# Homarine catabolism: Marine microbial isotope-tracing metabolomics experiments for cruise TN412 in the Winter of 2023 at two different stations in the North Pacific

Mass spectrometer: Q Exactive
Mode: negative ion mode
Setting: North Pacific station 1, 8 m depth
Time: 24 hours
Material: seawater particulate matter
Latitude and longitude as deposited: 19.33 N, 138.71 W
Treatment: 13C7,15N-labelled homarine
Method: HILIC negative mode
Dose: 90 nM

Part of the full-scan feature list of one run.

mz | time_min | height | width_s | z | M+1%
314.830 | 16.43 | 3.6e4 | 18 | - | -
133.013 | 16.43 | 2.8e4 | 15 | - | -
123.696 | 16.43 | 2.0e4 | 9 | - | -
160.892 | 16.44 | 4.4e4 | 12 | - | -
163.062 | 16.44 | 3.8e4 | 10 | - | -
90.009 | 16.44 | 2.7e4 | 17 | - | -
339.905 | 16.44 | 2.5e4 | 9 | - | -
380.823 | 16.44 | 2.2e4 | 12 | - | -
130.040 | 16.44 | 2.1e4 | 7 | - | -
61.027 | 16.46 | 6.0e4 | 12 | - | -
308.048 | 16.46 | 4.3e4 | 13 | - | -
156.894 | 16.46 | 4.2e4 | 13 | - | -
114.935 | 16.46 | 3.7e4 | 46 | - | -
262.908 | 16.46 | 2.5e4 | 13 | - | -
61.036 | 16.47 | 7.2e4 | 51 | - | -
136.939 | 16.47 | 5.8e4 | 63 | - | -
87.019 | 16.49 | 3.2e4 | 18 | - | -
224.906 | 16.51 | 9.8e4 | 107 | - | -
216.897 | 16.51 | 3.2e4 | 10 | - | -
312.894 | 16.52 | 4.9e4 | 88 | - | -
61.001 | 16.54 | 2.1e5 | 12 | - | -
194.906 | 16.54 | 1.7e5 | 88 | - | -
109.941 | 16.54 | 3.7e4 | 11 | - | -
300.866 | 16.54 | 3.3e4 | 14 | - | -
96.008 | 16.54 | 2.7e4 | 11 | - | -
143.071 | 16.56 | 3.5e4 | 38 | - | -
83.024 | 16.57 | 2.1e5 | 7 | - | -
109.040 | 16.57 | 1.6e5 | 7 | - | -
91.029 | 16.57 | 1.0e5 | 10 | - | -
95.024 | 16.57 | 6.1e4 | 8 | - | -
82.029 | 16.57 | 4.6e4 | 10 | - | -
122.035 | 16.57 | 4.1e4 | 9 | - | -
235.121 | 16.57 | 2.6e4 | 9 | - | -
114.019 | 16.57 | 2.0e4 | 15 | - | -
168.960 | 16.60 | 3.3e4 | 10 | - | -
79.956 | 16.60 | 2.8e4 | 12 | - | -
192.910 | 16.62 | 1.3e5 | 43 | - | -
216.853 | 16.62 | 4.7e4 | 21 | - | -
211.278 | 16.62 | 2.7e4 | 10 | - | -
256.891 | 16.62 | 2.0e4 | 8 | - | -
61.010 | 16.63 | 4.4e4 | 24 | - | -
212.876 | 16.63 | 3.2e4 | 10 | - | -
136.942 | 16.63 | 2.2e4 | 8 | - | -
98.966 | 16.65 | 5.8e4 | 43 | - | -
294.849 | 16.70 | 3.7e4 | 14 | - | -
107.035 | 16.72 | 1.2e5 | 7 | - | -
132.056 | 16.72 | 8.3e4 | 6 | - | -
406.903 | 16.72 | 3.2e4 | 17 | - | -
90.009 | 16.72 | 3.0e4 | 6 | - | -
129.018 | 16.73 | 2.8e4 | 7 | - | -
171.102 | 16.73 | 2.6e4 | 11 | - | -
78.918 | 16.76 | 4.3e4 | 93 | - | -
151.039 | 16.78 | 3.1e4 | 41 | - | -
109.941 | 16.79 | 3.4e4 | 9 | - | -
82.960 | 16.79 | 2.5e4 | 13 | - | -
171.138 | 16.83 | 6.6e4 | 54 | - | -
61.027 | 16.83 | 5.5e4 | 28 | - | -
211.278 | 16.83 | 3.4e4 | 37 | - | -
148.051 | 16.84 | 4.9e4 | 6 | - | -
140.982 | 16.84 | 4.5e4 | 10 | - | -
234.917 | 16.84 | 4.2e4 | 24 | - | -
352.887 | 16.84 | 3.1e4 | 14 | - | -
61.027 | 16.86 | 6.5e4 | 26 | - | -
134.985 | 16.86 | 3.8e4 | 9 | - | -
143.071 | 16.86 | 3.7e4 | 19 | - | -
92.024 | 16.87 | 5.0e4 | 14 | - | -
232.874 | 16.87 | 4.7e4 | 7 | - | -
143.915 | 16.87 | 4.6e4 | 90 | - | -
122.035 | 16.87 | 4.4e4 | 11 | - | -
71.013 | 16.87 | 2.9e4 | 8 | - | -
99.019 | 16.87 | 2.4e4 | 10 | - | -
180.958 | 16.89 | 2.8e4 | 9 | - | -
123.696 | 16.89 | 2.7e4 | 9 | - | -
112.998 | 16.92 | 2.8e4 | 8 | - | -
406.902 | 16.94 | 3.3e4 | 7 | - | -
240.880 | 16.94 | 2.5e4 | 10 | - | -
83.024 | 16.97 | 2.0e5 | 4 | - | -
109.040 | 16.97 | 1.6e5 | 4 | - | -
107.035 | 16.97 | 1.1e5 | 7 | - | -
91.029 | 16.97 | 9.8e4 | 5 | - | -
68.013 | 16.97 | 8.2e4 | 9 | - | -
145.051 | 16.97 | 4.9e4 | 4 | - | -
81.045 | 16.97 | 4.2e4 | 16 | - | -
95.024 | 16.97 | 4.0e4 | 11 | - | -
74.993 | 16.98 | 6.6e4 | 20 | - | -
116.959 | 16.98 | 2.3e4 | 9 | - | -
174.908 | 17.00 | 3.7e4 | 31 | - | -
61.006 | 17.01 | 4.7e4 | 8 | - | -
102.055 | 17.01 | 4.5e4 | 67 | - | -
148.961 | 17.01 | 2.1e4 | 9 | - | -
283.629 | 17.03 | 3.1e4 | 10 | - | -
158.993 | 17.03 | 3.0e4 | 10 | - | -
98.965 | 17.06 | 5.3e4 | 8 | - | -
228.070 | 17.06 | 3.1e4 | 11 | - | -
93.017 | 17.06 | 2.0e4 | 9 | - | -
115.003 | 17.08 | 3.2e4 | 24 | - | -
118.932 | 17.08 | 2.4e4 | 13 | - | -
61.017 | 17.09 | 9.3e4 | 9 | - | -
110.035 | 17.14 | 2.2e4 | 5 | - | -
118.040 | 17.16 | 3.9e4 | 10 | - | -
107.043 | 17.16 | 3.5e4 | 18 | - | -
109.941 | 17.17 | 2.2e4 | 6 | - | -
130.040 | 17.20 | 4.0e4 | 10 | - | -
136.051 | 17.20 | 2.8e4 | 7 | - | -
256.891 | 17.22 | 3.4e4 | 7 | - | -
120.937 | 17.22 | 3.1e4 | 23 | - | -
76.969 | 17.24 | 1.2e5 | 152 | - | -
74.993 | 17.24 | 6.3e4 | 12 | - | -
314.887 | 17.24 | 2.5e4 | 8 | - | -
204.913 | 17.27 | 3.0e4 | 17 | - | -
134.035 | 17.28 | 4.3e4 | 16 | - | -
406.903 | 17.30 | 2.8e4 | 5 | - | -
190.943 | 17.35 | 4.0e4 | 18 | - | -
148.961 | 17.35 | 2.1e4 | 8 | - | -
61.027 | 17.39 | 7.8e4 | 16 | - | -
61.009 | 17.39 | 4.1e4 | 26 | - | -
95.951 | 17.39 | 2.7e4 | 10 | - | -
234.917 | 17.41 | 3.6e4 | 20 | - | -
82.040 | 17.41 | 3.1e4 | 22 | - | -
235.121 | 17.41 | 2.9e4 | 23 | - | -
78.958 | 17.43 | 2.9e4 | 16 | - | -
100.039 | 17.43 | 2.0e4 | 9 | - | -
118.008 | 17.44 | 1.3e5 | 30 | - | -
148.112 | 17.44 | 3.7e4 | 45 | - | -
114.935 | 17.44 | 3.2e4 | 58 | - | -
88.003 | 17.44 | 2.5e4 | 11 | - | -
144.975 | 17.44 | 2.2e4 | 11 | - | -
264.899 | 17.46 | 4.4e4 | 61 | - | -
256.891 | 17.46 | 3.4e4 | 23 | - | -
121.029 | 17.47 | 1.6e5 | 29 | - | -
157.011 | 17.47 | 3.8e4 | 64 | - | -
352.887 | 17.47 | 3.4e4 | 21 | - | -
61.027 | 17.49 | 5.8e4 | 5 | - | -
98.966 | 17.49 | 4.7e4 | 18 | - | -
107.024 | 17.49 | 4.3e4 | 19 | - | -
133.051 | 17.49 | 3.2e4 | 19 | - | -
72.008 | 17.49 | 3.1e4 | 19 | - | -
71.013 | 17.50 | 3.8e4 | 32 | - | -
113.034 | 17.50 | 2.6e4 | 6 | - | -
169.098 | 17.52 | 4.9e4 | 123 | - | -
266.929 | 17.52 | 2.5e4 | 7 | - | -
109.040 | 17.54 | 1.7e5 | 16 | - | -
214.082 | 17.54 | 1.2e5 | 11 | - | -
61.037 | 17.54 | 3.5e4 | 6 | - | -
143.071 | 17.54 | 3.5e4 | 22 | - | -
114.019 | 17.54 | 3.5e4 | 23 | - | -
175.062 | 17.54 | 3.0e4 | 13 | - | -
107.035 | 17.55 | 1.9e5 | 21 | - | -
91.029 | 17.55 | 1.4e5 | 28 | - | -
132.056 | 17.55 | 1.3e5 | 17 | - | -
145.051 | 17.55 | 7.3e4 | 14 | - | -
163.062 | 17.55 | 6.2e4 | 14 | - | -
262.908 | 17.55 | 5.5e4 | 68 | - | -
258.882 | 17.55 | 5.2e4 | 49 | - | -
134.035 | 17.55 | 4.8e4 | 21 | - | -
110.035 | 17.55 | 4.7e4 | 21 | - | -
131.035 | 17.55 | 4.5e4 | 21 | - | -
123.055 | 17.55 | 4.1e4 | 36 | - | -
150.067 | 17.55 | 3.5e4 | 14 | - | -
96.008 | 17.55 | 3.2e4 | 18 | - | -
121.040 | 17.55 | 2.4e4 | 8 | - | -
354.880 | 17.55 | 2.4e4 | 11 | - | -
61.036 | 17.57 | 7.5e4 | 50 | - | -
237.124 | 17.57 | 6.4e4 | 30 | - | -
146.024 | 17.57 | 4.5e4 | 73 | - | -
82.040 | 17.57 | 3.6e4 | 15 | - | -
61.010 | 17.57 | 3.4e4 | 20 | - | -
151.039 | 17.57 | 3.0e4 | 22 | - | -
61.027 | 17.59 | 6.7e4 | 7 | - | -
81.045 | 17.59 | 6.2e4 | 21 | - | -
136.051 | 17.59 | 4.8e4 | 26 | - | -
112.998 | 17.59 | 2.7e4 | 26 | - | -
148.961 | 17.60 | 2.5e4 | 7 | - | -
122.035 | 17.63 | 4.5e4 | 30 | - | -
95.951 | 17.63 | 2.6e4 | 13 | - | -
99.019 | 17.63 | 2.4e4 | 15 | - | -
133.032 | 17.63 | 2.3e4 | 7 | - | -
78.918 | 17.65 | 2.4e4 | 10 | - | -
118.040 | 17.66 | 3.4e4 | 20 | - | -
136.941 | 17.66 | 3.3e4 | 19 | - | -
328.879 | 17.66 | 3.1e4 | 5 | - | -
107.043 | 17.66 | 3.1e4 | 7 | - | -
120.937 | 17.66 | 2.4e4 | 10 | - | -
105.045 | 17.68 | 6.6e4 | 10 | - | -
98.966 | 17.68 | 5.3e4 | 24 | - | -
86.024 | 17.68 | 5.1e4 | 13 | - | -
199.170 | 17.68 | 4.4e4 | 34 | - | -
130.040 | 17.68 | 3.6e4 | 6 | - | -
136.940 | 17.68 | 3.2e4 | 32 | - | -
111.019 | 17.68 | 3.0e4 | 22 | - | -
190.943 | 17.71 | 4.0e4 | 8 | - | -
100.985 | 17.73 | 1.3e5 | 111 | - | -
110.939 | 17.73 | 4.3e4 | 28 | - | -
94.029 | 17.73 | 3.0e4 | 9 | - | -
61.027 | 17.75 | 6.6e4 | 20 | - | -
61.001 | 17.76 | 1.8e5 | 15 | - | -
196.885 | 17.76 | 3.1e4 | 11 | - | -
190.918 | 17.76 | 2.6e4 | 17 | - | -
114.933 | 17.78 | 1.3e5 | 19 | - | -
136.891 | 17.78 | 4.9e4 | 16 | - | -
235.122 | 17.78 | 2.8e4 | 15 | - | -
118.926 | 17.79 | 7.8e4 | 18 | - | -
138.910 | 17.79 | 4.1e4 | 18 | - | -
160.964 | 17.79 | 2.8e4 | 19 | - | -
226.984 | 17.79 | 2.6e4 | 38 | - | -
314.886 | 17.81 | 5.0e4 | 33 | - | -
178.902 | 17.81 | 4.0e4 | 24 | - | -
180.958 | 17.81 | 3.9e4 | 54 | - | -
113.023 | 17.81 | 2.2e4 | 10 | - | -
228.932 | 17.86 | 7.0e4 | 99 | - | -
143.915 | 17.86 | 4.5e4 | 26 | - | -
61.010 | 17.86 | 3.0e4 | 11 | - | -
162.959 | 17.87 | 1.3e5 | 134 | - | -
61.005 | 17.87 | 7.2e4 | 11 | - | -
234.916 | 17.87 | 3.7e4 | 8 | - | -
95.979 | 17.89 | 4.6e4 | 141 | - | -
90.009 | 17.89 | 3.3e4 | 9 | - | -
165.040 | 17.92 | 2.8e4 | 14 | - | -
228.070 | 17.93 | 3.4e4 | 62 | - | -
96.976 | 18.00 | 5.0e4 | 26 | - | -
157.051 | 18.00 | 3.5e4 | 11 | - | -
188.939 | 18.03 | 8.0e4 | 112 | - | -
196.935 | 18.03 | 2.2e4 | 7 | - | -
143.071 | 18.05 | 2.9e4 | 15 | - | -
151.039 | 18.05 | 2.6e4 | 16 | - | -
61.017 | 18.08 | 6.9e4 | 15 | - | -
160.964 | 18.09 | 2.6e4 | 12 | - | -
249.970 | 18.11 | 2.0e5 | 4 | - | -
196.931 | 18.11 | 1.7e5 | 5 | - | -
99.925 | 18.11 | 1.5e5 | 4 | - | -
74.993 | 18.11 | 1.3e5 | 26 | - | -
80.011 | 18.11 | 1.2e5 | 6 | - | -
224.906 | 18.11 | 1.1e5 | 12 | - | -
61.027 | 18.11 | 1.1e5 | 9 | - | -
112.984 | 18.11 | 9.3e4 | 5 | - | -
166.957 | 18.11 | 8.7e4 | 63 | - | -
115.003 | 18.11 | 8.3e4 | 6 | - | -
72.992 | 18.11 | 8.3e4 | 7 | - | -
61.036 | 18.11 | 6.6e4 | 51 | - | -
61.037 | 18.11 | 4.6e4 | 5 | - | -
71.013 | 18.11 | 4.6e4 | 19 | - | -
283.629 | 18.14 | 3.4e4 | 9 | - | -
157.011 | 18.16 | 3.3e4 | 10 | - | -
138.910 | 18.16 | 2.6e4 | 9 | - | -
133.040 | 18.17 | 4.9e4 | 45 | - | -
135.055 | 18.17 | 3.4e4 | 5 | - | -
121.051 | 18.19 | 1.0e5 | 11 | - | -
152.046 | 18.19 | 5.0e4 | 10 | - | -
172.062 | 18.19 | 3.3e4 | 6 | - | -
111.019 | 18.20 | 6.0e4 | 7 | - | -
61.027 | 18.20 | 5.1e4 | 5 | - | -
376.861 | 18.20 | 2.6e4 | 14 | - | -
122.035 | 18.22 | 1.1e5 | 10 | - | -
99.019 | 18.22 | 6.6e4 | 9 | - | -
212.018 | 18.22 | 4.6e4 | 163 | - | -
134.071 | 18.22 | 3.9e4 | 10 | - | -
146.035 | 18.22 | 3.7e4 | 6 | - | -
139.050 | 18.22 | 3.6e4 | 8 | - | -
165.078 | 18.23 | 3.3e4 | 8 | - | -
148.112 | 18.25 | 3.6e4 | 20 | - | -
78.958 | 18.25 | 3.3e4 | 28 | - | -
180.958 | 18.28 | 4.1e4 | 16 | - | -
61.017 | 18.30 | 7.6e4 | 9 | - | -
160.964 | 18.30 | 4.8e4 | 48 | - | -
314.886 | 18.30 | 4.0e4 | 28 | - | -
256.891 | 18.30 | 3.9e4 | 49 | - | -
151.039 | 18.30 | 3.3e4 | 21 | - | -
212.134 | 18.30 | 3.2e4 | 15 | - | -
328.879 | 18.30 | 3.1e4 | 9 | - | -
87.019 | 18.30 | 2.8e4 | 20 | - | -
152.983 | 18.30 | 2.7e4 | 10 | - | -
254.919 | 18.31 | 9.8e4 | 97 | - | -
146.024 | 18.31 | 4.1e4 | 33 | - | -
209.009 | 18.31 | 4.1e4 | 9 | - | -
211.278 | 18.31 | 3.5e4 | 25 | - | -
312.894 | 18.31 | 3.3e4 | 18 | - | -
215.010 | 18.31 | 3.2e4 | 7 | - | -
258.882 | 18.33 | 2.8e4 | 6 | - | -
244.906 | 18.36 | 3.2e4 | 9 | - | -
234.916 | 18.36 | 3.0e4 | 8 | - | -
167.057 | 18.36 | 2.5e4 | 12 | - | -
69.008 | 18.38 | 7.6e4 | 12 | - | -
146.071 | 18.38 | 5.3e4 | 50 | - | -
150.030 | 18.38 | 4.9e4 | 21 | - | -
173.083 | 18.38 | 4.4e4 | 37 | - | -
104.024 | 18.38 | 3.8e4 | 10 | - | -
234.944 | 18.38 | 2.8e4 | 11 | - | -
72.992 | 18.38 | 2.6e4 | 7 | - | -
122.035 | 18.39 | 1.8e5 | 6 | - | -
66.008 | 18.39 | 1.1e5 | 21 | - | -
171.067 | 18.39 | 1.0e5 | 23 | - | -
61.027 | 18.39 | 7.5e4 | 31 | - | -
96.008 | 18.39 | 4.9e4 | 11 | - | -
157.086 | 18.39 | 3.0e4 | 15 | - | -
136.051 | 18.41 | 2.3e5 | 23 | - | -
81.045 | 18.41 | 1.5e5 | 9 | - | -
82.040 | 18.41 | 1.5e5 | 9 | - | -
65.997 | 18.41 | 1.4e5 | 9 | - | -
86.024 | 18.41 | 1.4e5 | 14 | - | -
118.008 | 18.41 | 1.4e5 | 58 | - | -
98.024 | 18.41 | 1.2e5 | 20 | - | -
138.066 | 18.41 | 9.5e4 | 26 | - | -
111.055 | 18.41 | 8.9e4 | 9 | - | -
137.035 | 18.41 | 7.5e4 | 20 | - | -
114.019 | 18.41 | 6.9e4 | 11 | - | -
172.062 | 18.41 | 6.8e4 | 10 | - | -
149.046 | 18.41 | 6.6e4 | 19 | - | -
187.062 | 18.41 | 6.3e4 | 20 | - | -
100.039 | 18.41 | 5.0e4 | 12 | - | -
190.073 | 18.41 | 4.6e4 | 34 | - | -
127.050 | 18.41 | 4.5e4 | 11 | - | -
204.913 | 18.41 | 4.4e4 | 25 | - | -
152.046 | 18.41 | 4.2e4 | 20 | - | -
98.035 | 18.41 | 3.5e4 | 25 | - | -
96.976 | 18.41 | 3.1e4 | 20 | - | -
193.073 | 18.41 | 2.7e4 | 11 | - | -
216.089 | 18.41 | 2.5e4 | 9 | - | -
120.056 | 18.42 | 1.8e5 | 23 | - | -
105.045 | 18.42 | 1.8e5 | 23 | - | -
163.062 | 18.42 | 1.7e5 | 9 | - | -
131.035 | 18.42 | 1.2e5 | 23 | - | -
107.024 | 18.42 | 1.2e5 | 9 | - | -
123.055 | 18.42 | 1.1e5 | 9 | - | -
159.067 | 18.42 | 9.4e4 | 24 | - | -
175.062 | 18.42 | 9.2e4 | 22 | - | -
162.067 | 18.42 | 9.0e4 | 11 | - | -
125.035 | 18.42 | 7.2e4 | 15 | - | -
186.078 | 18.42 | 5.7e4 | 19 | - | -
113.035 | 18.42 | 4.8e4 | 20 | - | -
157.011 | 18.42 | 3.7e4 | 12 | - | -
165.078 | 18.42 | 3.7e4 | 20 | - | -
201.078 | 18.42 | 3.5e4 | 17 | - | -
78.958 | 18.42 | 3.4e4 | 7 | - | -
179.057 | 18.42 | 2.9e4 | 8 | - | -
284.268 | 18.42 | 2.7e4 | 7 | - | -
183.067 | 18.42 | 2.3e4 | 10 | - | -
148.051 | 18.44 | 1.9e5 | 23 | - | -
134.035 | 18.44 | 1.5e5 | 9 | - | -
121.051 | 18.44 | 1.5e5 | 25 | - | -
150.066 | 18.44 | 1.4e5 | 19 | - | -
110.035 | 18.44 | 1.4e5 | 8 | - | -
118.040 | 18.44 | 1.2e5 | 22 | - | -
157.051 | 18.44 | 1.2e5 | 20 | - | -
133.051 | 18.44 | 1.1e5 | 22 | - | -
90.009 | 18.44 | 1.1e5 | 19 | - | -
108.019 | 18.44 | 9.5e4 | 13 | - | -
93.008 | 18.44 | 9.2e4 | 8 | - | -
124.051 | 18.44 | 9.1e4 | 9 | - | -
97.040 | 18.44 | 8.1e4 | 25 | - | -
121.040 | 18.44 | 8.0e4 | 23 | - | -
110.939 | 18.44 | 6.8e4 | 18 | - | -
177.078 | 18.44 | 6.7e4 | 12 | - | -
189.078 | 18.44 | 6.1e4 | 9 | - | -
161.046 | 18.44 | 6.0e4 | 24 | - | -
116.024 | 18.44 | 5.5e4 | 40 | - | -
160.051 | 18.44 | 5.0e4 | 14 | - | -
173.046 | 18.44 | 4.8e4 | 22 | - | -
140.046 | 18.44 | 4.5e4 | 26 | - | -
198.078 | 18.44 | 3.9e4 | 20 | - | -
95.024 | 18.46 | 1.3e5 | 13 | - | -
144.056 | 18.46 | 6.7e4 | 9 | - | -
96.056 | 18.46 | 6.1e4 | 15 | - | -
94.029 | 18.46 | 5.8e4 | 37 | - | -
119.024 | 18.46 | 5.0e4 | 37 | - | -
108.056 | 18.46 | 4.5e4 | 29 | - | -
178.062 | 18.46 | 3.9e4 | 6 | - | -
72.008 | 18.46 | 3.7e4 | 29 | - | -
142.040 | 18.47 | 2.2e4 | 8 | - | -
138.940 | 18.49 | 3.1e4 | 12 | - | -
178.902 | 18.49 | 3.0e4 | 16 | - | -
61.004 | 18.54 | 7.2e4 | 17 | - | -
164.046 | 18.54 | 4.9e4 | 19 | - | -
216.089 | 18.54 | 3.5e4 | 7 | - | -
214.080 | 18.55 | 1.3e5 | 89 | - | -
61.017 | 18.55 | 8.9e4 | 7 | - | -
147.067 | 18.55 | 8.3e4 | 15 | - | -
61.009 | 18.55 | 3.6e4 | 28 | - | -
167.057 | 18.55 | 3.0e4 | 9 | - | -
134.071 | 18.58 | 3.5e4 | 15 | - | -
202.073 | 18.60 | 5.1e4 | 19 | - | -
186.933 | 18.60 | 3.8e4 | 14 | - | -
266.929 | 18.60 | 3.7e4 | 53 | - | -
185.083 | 18.60 | 3.6e4 | 9 | - | -
135.055 | 18.60 | 3.5e4 | 30 | - | -
143.915 | 18.60 | 3.2e4 | 9 | - | -
258.883 | 18.60 | 2.8e4 | 8 | - | -
119.060 | 18.60 | 2.7e4 | 9 | - | -
152.983 | 18.60 | 2.3e4 | 13 | - | -
136.948 | 18.60 | 2.2e4 | 7 | - | -
130.040 | 18.61 | 1.3e5 | 25 | - | -
328.925 | 18.61 | 6.6e4 | 52 | - | -
200.957 | 18.61 | 6.5e4 | 71 | - | -
146.035 | 18.61 | 5.2e4 | 19 | - | -
116.959 | 18.61 | 4.5e4 | 21 | - | -
276.901 | 18.61 | 3.9e4 | 18 | - | -
117.018 | 18.61 | 3.7e4 | 77 | - | -
78.958 | 18.61 | 3.7e4 | 4 | - | -
98.966 | 18.66 | 4.1e4 | 10 | - | -
232.950 | 18.66 | 3.5e4 | 8 | - | -
214.081 | 18.68 | 1.2e5 | 45 | - | -
